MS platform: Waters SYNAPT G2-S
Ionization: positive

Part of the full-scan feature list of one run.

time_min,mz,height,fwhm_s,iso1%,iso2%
15.55,756.5494,3.2e5,21,42,-
15.55,796.5206,2.9e5,16,43,-
15.55,643.2819,1.6e5,21,29,-
15.55,778.5315,1.2e5,21,43,-
15.55,794.5054,1.0e5,16,44,-
15.55,313.2726,9.3e4,26,19,-
15.55,621.2983,8.7e4,16,27,-
15.55,339.2882,6.2e4,21,24,-
15.55,623.3126,6.1e4,21,28,6
15.55,848.5332,5.2e4,16,43,-
15.55,537.2798,3.7e4,21,27,-
15.55,555.2894,2.8e4,26,26,-
15.55,563.2950,2.5e4,16,-,-
15.55,752.5154,2.4e4,21,43,-
15.55,823.5389,2.3e4,16,-,-
15.55,581.3056,2.2e4,16,28,-
15.55,768.4891,2.0e4,21,-,-
15.55,808.5005,1.2e4,42,57,-
15.55,737.4468,1.2e4,16,39,-
15.55,463.2183,1.1e4,16,-,-
15.63,603.2899,1.3e5,26,28,17
15.63,341.3036,7.5e4,25,21,-
15.63,361.2721,4.2e4,21,22,-
15.63,565.3103,3.2e4,21,31,7
15.63,583.3202,3.2e4,21,27,-
15.63,269.2256,1.6e4,26,19,-
15.63,548.2933,1.5e4,17,-,-
15.63,585.2793,1.5e4,26,32,-
15.63,721.4729,1.4e4,21,46,-
15.63,808.5101,1.3e4,30,51,-
15.63,533.2821,1.2e4,21,44,-
15.63,480.2704,1.1e4,25,-,-
15.63,546.3506,1.1e4,25,47,-
15.63,645.3319,1.0e4,39,26,-
15.69,475.2792,1.8e4,21,-,-
15.69,526.3115,1.7e4,22,-,-
15.69,546.2787,1.5e4,17,-,-
15.69,570.2791,1.4e4,17,-,-
15.98,814.4040,1.8e4,17,-,-
15.98,814.3361,1.7e4,17,-,-
15.98,814.2673,1.5e4,17,-,-
15.98,814.5405,1.5e4,25,-,-
15.98,808.7880,1.3e4,17,-,-
15.98,763.5722,1.3e4,12,-,-
15.98,113.9637,1.3e4,25,-,-
15.98,763.4418,1.2e4,12,-,-
15.98,808.6833,1.2e4,12,-,-
15.98,814.6706,1.2e4,17,-,-
15.98,808.7434,1.1e4,16,-,-
16.04,808.8439,1.3e4,21,-,-
16.04,808.8896,1.0e4,21,-,-
